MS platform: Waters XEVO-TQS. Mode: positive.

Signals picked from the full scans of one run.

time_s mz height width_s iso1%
9 834.290 3.4e7 67 -
14 535.821 3.0e7 11 -
16 715.174 3.6e7 7 -
16 240.202 3.2e7 7 -
17 240.330 3.3e7 16 -
18 331.555 3.5e7 13 -
19 760.747 3.2e7 9 -
23 535.885 3.1e7 27 -
26 834.354 3.1e7 17 -
27 686.627 3.3e7 27 -
30 686.563 3.2e7 42 -
40 834.354 3.1e7 10 -
40 834.418 3.0e7 17 -
45 515.850 3.3e7 8 -
46 760.555 3.2e7 11 -
50 760.683 2.9e7 9 -
54 535.821 3.1e7 5 -
56 734.184 3.2e7 13 -
56 240.010 3.1e7 10 -
58 327.266 3.3e7 18 -
58 240.074 3.2e7 5 -
59 535.885 3.2e7 22 -
61 834.354 3.2e7 11 -
61 536.141 3.1e7 9 -
63 715.110 3.3e7 17 -
64 760.939 3.1e7 9 -
65 686.563 3.2e7 17 -
65 686.627 3.1e7 25 -
67 760.555 3.1e7 8 -
69 709.221 3.7e7 51 -
69 686.819 3.1e7 9 -
69 535.757 3.1e7 11 -
69 686.883 3.0e7 16 -
69 686.947 2.8e7 6 -
70 686.691 3.3e7 15 -
74 714.534 3.2e7 10 -
77 327.330 2.6e7 5 -
78 327.266 3.2e7 6 -
78 239.818 2.4e7 6 -
80 487.749 2.6e7 8 -
